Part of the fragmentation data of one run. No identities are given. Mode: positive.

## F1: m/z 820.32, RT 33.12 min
data = [(521.424, 169), (523.506, 80), (547.424, 206), (549.494, 271), (560.262, 102), (635.386, 70), (636.417, 421), (637.537, 375), (679.790, 227), (680.826, 150), (681.718, 84), (759.410, 476), (760.377, 840), (761.414, 1000), (774.579, 114), (783.391, 68), (784.545, 68), (800.492, 69), (801.376, 371), (802.397, 285), (803.448, 424), (805.046, 91)]

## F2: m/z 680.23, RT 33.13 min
data = [(184.041, 263), (449.509, 67), (485.069, 92), (519.349, 63), (548.400, 93), (549.362, 55), (552.616, 53), (567.209, 80), (568.260, 57), (594.198, 62), (605.185, 109), (619.263, 154), (620.344, 155), (621.247, 84), (623.251, 260), (624.197, 204), (635.555, 91), (643.129, 72), (657.022, 87), (661.286, 1000), (662.260, 636), (663.381, 539)]

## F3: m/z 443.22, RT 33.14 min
data = [(356.809, 49), (399.181, 1000), (400.141, 316), (413.200, 153), (414.227, 53), (415.181, 70), (427.250, 28)]

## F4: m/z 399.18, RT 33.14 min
data = [(263.128, 57), (328.288, 66), (355.026, 1000), (356.206, 250), (357.934, 28), (369.094, 189), (369.926, 36), (371.286, 134), (372.291, 72)]

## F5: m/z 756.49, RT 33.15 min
data = [(478.320, 118), (483.209, 88), (495.513, 98), (496.577, 137), (499.082, 67), (500.218, 147), (509.427, 99), (583.520, 137), (615.452, 1000), (616.321, 212), (617.725, 67), (646.248, 86), (695.650, 213), (696.542, 155), (723.090, 72), (724.434, 78), (736.718, 110), (737.330, 394), (738.092, 475), (739.087, 98), (739.943, 105), (746.648, 71)]

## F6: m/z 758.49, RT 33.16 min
data = [(281.070, 1000), (281.962, 276), (496.356, 420), (502.774, 401), (504.104, 380), (518.272, 194), (615.421, 257), (616.422, 680), (617.614, 547), (618.250, 527), (619.087, 269), (637.807, 904), (654.507, 165), (678.166, 234), (688.698, 176), (714.361, 210), (715.336, 209), (725.300, 284), (739.367, 766), (740.550, 669), (741.470, 257), (746.847, 174)]

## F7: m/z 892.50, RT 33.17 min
data = [(285.070, 43), (309.119, 48), (329.105, 89), (353.186, 47), (397.234, 29), (441.205, 25), (485.122, 25), (591.454, 20), (613.211, 213), (614.337, 100), (679.249, 75), (787.393, 34), (831.351, 77), (832.448, 46), (833.483, 36), (872.873, 26), (873.668, 43), (875.298, 1000), (876.319, 117)]

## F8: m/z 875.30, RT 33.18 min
data = [(257.278, 193), (265.044, 201), (284.877, 263), (309.135, 469), (311.305, 253), (329.039, 214), (353.121, 256), (397.177, 235), (441.228, 326), (473.527, 244), (529.280, 261), (562.047, 417), (595.240, 448), (597.121, 545), (619.338, 196), (634.612, 201), (635.420, 173), (679.393, 906), (743.386, 176), (816.663, 175), (831.267, 1000), (857.227, 215)]

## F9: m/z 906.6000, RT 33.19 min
data = [(265.090, 31), (299.104, 54), (309.089, 34), (343.138, 72), (353.024, 35), (441.053, 40), (485.155, 43), (603.507, 32), (604.635, 33), (605.549, 98), (606.579, 38), (627.183, 45), (629.346, 91), (679.365, 54), (723.461, 72), (845.379, 77), (846.565, 37), (847.392, 166), (848.449, 73), (887.548, 38), (889.284, 1000), (890.331, 310)]

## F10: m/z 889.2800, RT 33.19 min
data = [(265.081, 129), (299.166, 658), (309.144, 230), (342.953, 1000), (353.138, 455), (397.057, 209), (441.085, 362), (546.514, 179), (551.485, 126), (603.639, 140), (604.546, 545), (606.713, 198), (625.547, 331), (661.176, 265), (679.250, 488), (750.327, 129), (757.540, 562), (801.388, 438), (828.236, 170), (829.980, 211), (845.419, 616), (883.082, 154)]

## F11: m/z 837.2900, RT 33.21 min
data = [(247.153, 365), (267.294, 163), (279.043, 197), (291.221, 1000), (297.094, 213), (299.193, 308), (309.152, 217), (335.243, 312), (387.343, 151), (397.146, 209), (441.116, 178), (469.281, 163), (529.139, 287), (553.618, 163), (573.264, 499), (576.479, 316), (617.344, 251), (661.568, 188), (749.358, 491), (775.279, 220), (793.288, 870), (828.531, 167)]

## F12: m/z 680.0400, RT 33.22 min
data = [(184.023, 169), (357.253, 75), (486.154, 240), (548.307, 62), (567.127, 212), (605.340, 139), (619.103, 167), (620.229, 271), (621.326, 71), (623.329, 363), (624.313, 159), (634.165, 68), (635.110, 126), (643.418, 65), (644.163, 100), (653.121, 62), (660.272, 242), (661.375, 1000), (662.339, 669), (663.359, 932), (669.782, 77), (671.628, 91)]

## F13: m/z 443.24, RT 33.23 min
data = [(339.760, 21), (356.859, 59), (399.135, 1000), (400.118, 347), (413.173, 134), (414.107, 46), (415.167, 54), (427.161, 25)]

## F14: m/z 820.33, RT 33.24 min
data = [(500.278, 183), (521.499, 156), (523.492, 159), (547.357, 282), (548.527, 86), (549.534, 295), (560.328, 182), (561.476, 87), (635.517, 256), (636.531, 525), (637.531, 286), (664.760, 97), (680.192, 127), (759.491, 531), (760.536, 895), (761.522, 1000), (789.199, 85), (800.914, 135), (801.534, 357), (802.493, 282), (803.434, 479), (810.747, 105)]

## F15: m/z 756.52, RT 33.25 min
data = [(359.306, 96), (496.190, 141), (500.442, 172), (510.380, 65), (583.231, 148), (601.292, 65), (614.497, 67), (615.479, 1000), (616.403, 208), (652.330, 116), (658.847, 65), (695.773, 112), (696.476, 166), (697.398, 139), (713.460, 216), (714.352, 71), (721.342, 103), (725.168, 72), (736.742, 71), (737.583, 237), (738.337, 270), (740.052, 69)]

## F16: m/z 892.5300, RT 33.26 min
data = [(265.081, 28), (285.119, 38), (309.048, 64), (329.010, 77), (353.093, 39), (397.192, 42), (441.132, 37), (485.223, 22), (529.200, 29), (613.136, 137), (614.203, 54), (679.294, 64), (787.327, 20), (831.374, 67), (832.491, 29), (873.368, 33), (875.328, 1000), (876.349, 113)]

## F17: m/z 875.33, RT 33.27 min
data = [(265.141, 400), (309.260, 1000), (329.128, 426), (352.973, 302), (397.097, 309), (424.408, 321), (441.240, 438), (485.343, 333), (519.321, 244), (529.341, 421), (573.227, 338), (593.436, 209), (595.219, 217), (597.269, 367), (619.685, 322), (679.318, 620), (734.810, 400), (743.378, 527), (787.541, 396), (820.127, 498), (831.393, 688), (858.460, 339)]

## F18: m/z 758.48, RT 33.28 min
data = [(280.967, 438), (429.111, 190), (478.286, 140), (496.162, 395), (500.310, 346), (502.392, 231), (503.109, 131), (615.398, 1000), (616.404, 784), (617.560, 673), (618.584, 229), (637.851, 721), (638.747, 145), (696.239, 160), (697.299, 292), (721.224, 138), (738.498, 135), (739.147, 321), (740.083, 504), (741.159, 146), (746.189, 144), (750.036, 188)]

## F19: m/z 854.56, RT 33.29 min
data = [(291.193, 107), (309.075, 32), (335.052, 54), (353.151, 44), (397.095, 30), (441.177, 31), (485.230, 38), (529.272, 30), (551.338, 38), (573.455, 33), (579.469, 71), (580.500, 30), (660.169, 114), (661.311, 37), (681.389, 35), (711.308, 32), (749.392, 43), (793.331, 75), (835.433, 43), (836.678, 155), (837.308, 1000), (838.354, 138)]

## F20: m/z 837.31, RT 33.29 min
data = [(247.129, 661), (265.053, 374), (289.135, 370), (291.242, 1000), (299.003, 197), (309.126, 380), (317.168, 310), (319.288, 187), (334.863, 437), (353.094, 394), (396.901, 238), (441.049, 453), (469.077, 229), (513.229, 172), (529.124, 259), (557.388, 206), (576.363, 581), (705.214, 239), (711.353, 486), (749.289, 605), (793.357, 876), (819.054, 420)]

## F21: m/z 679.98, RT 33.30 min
data = [(184.103, 85), (509.412, 48), (567.014, 44), (605.452, 62), (607.620, 51), (618.814, 83), (620.539, 91), (621.395, 70), (622.698, 95), (623.392, 294), (624.320, 182), (633.333, 48), (634.709, 68), (637.335, 60), (643.750, 106), (648.958, 59), (661.271, 1000), (662.469, 482), (663.402, 197), (664.374, 63), (669.493, 53), (670.188, 97)]

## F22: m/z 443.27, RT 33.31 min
data = [(356.876, 32), (399.119, 1000), (400.159, 314), (413.164, 116), (414.159, 45), (415.153, 45)]

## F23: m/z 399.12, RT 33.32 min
data = [(263.140, 94), (264.133, 20), (339.142, 22), (355.066, 1000), (356.131, 216), (369.236, 61), (371.151, 87), (384.122, 81)]

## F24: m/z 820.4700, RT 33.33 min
data = [(500.493, 107), (521.374, 224), (523.439, 136), (542.415, 109), (547.519, 219), (548.597, 100), (549.498, 563), (560.343, 115), (563.517, 133), (575.491, 128), (635.291, 114), (636.411, 780), (637.463, 343), (679.891, 131), (759.483, 235), (760.418, 1000), (761.428, 865), (799.101, 107), (800.796, 160), (801.501, 525), (802.569, 539), (803.451, 441)]

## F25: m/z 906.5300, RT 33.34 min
data = [(299.121, 44), (309.035, 52), (343.101, 87), (397.127, 43), (603.494, 58), (604.531, 80), (605.546, 215), (606.499, 62), (607.437, 41), (627.259, 53), (628.257, 56), (629.182, 104), (679.279, 76), (723.415, 79), (724.524, 40), (845.362, 142), (846.409, 51), (847.416, 250), (848.351, 84), (887.488, 55), (889.266, 1000), (890.363, 225)]

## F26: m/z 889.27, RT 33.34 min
data = [(265.122, 391), (266.968, 226), (299.024, 729), (308.988, 462), (343.028, 412), (353.159, 450), (441.116, 513), (485.295, 439), (528.845, 448), (563.124, 271), (581.108, 468), (604.549, 292), (605.497, 419), (606.547, 338), (679.370, 891), (718.376, 290), (801.571, 489), (808.745, 358), (828.436, 334), (829.658, 351), (845.341, 1000), (870.192, 259)]

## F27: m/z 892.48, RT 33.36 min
data = [(265.126, 32), (285.150, 51), (309.112, 43), (329.096, 106), (353.030, 57), (397.306, 28), (441.230, 34), (485.088, 26), (529.055, 22), (573.261, 24), (591.400, 23), (611.305, 24), (613.220, 145), (614.199, 58), (679.317, 54), (787.277, 36), (831.362, 117), (832.434, 27), (873.341, 33), (874.752, 123), (875.377, 1000), (876.374, 118)]

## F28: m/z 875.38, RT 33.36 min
data = [(265.144, 423), (285.148, 495), (309.081, 770), (329.215, 1000), (353.231, 446), (371.292, 280), (397.200, 541), (441.004, 394), (485.073, 260), (523.128, 300), (529.363, 265), (567.392, 326), (591.371, 308), (597.399, 418), (637.262, 344), (655.082, 295), (679.463, 504), (743.258, 382), (787.535, 675), (809.026, 349), (831.298, 629), (856.884, 607)]

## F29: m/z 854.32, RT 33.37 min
data = [(291.277, 89), (309.076, 43), (335.175, 52), (397.244, 28), (441.217, 37), (510.468, 50), (551.427, 59), (575.345, 39), (576.427, 38), (578.945, 41), (579.565, 107), (660.142, 172), (661.184, 108), (681.470, 60), (749.396, 58), (793.376, 109), (794.415, 48), (795.457, 29), (835.311, 55), (836.242, 80), (837.298, 1000), (838.114, 31)]

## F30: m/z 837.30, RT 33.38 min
data = [(247.092, 151), (265.160, 123), (291.208, 1000), (299.096, 177), (309.246, 208), (317.192, 205), (335.158, 238), (353.161, 135), (378.910, 224), (397.162, 138), (425.270, 127), (441.172, 169), (485.187, 180), (529.223, 284), (576.628, 658), (601.455, 118), (617.107, 148), (697.573, 368), (705.238, 162), (749.239, 333), (793.301, 436), (818.909, 295)]

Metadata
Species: Picocystis sp.
Instrument: LTQ XL
Preparation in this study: Total lipid extracts of phytoplankton cultures analysed by LC-MS on an LTQ XL in positive ion mode.
This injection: strain: SENEW1; extract: total lipid extract; method: LTQ XL, positive mode
Data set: Eukaryotic marine phytoplankton cultures total lipid extracts positive mode
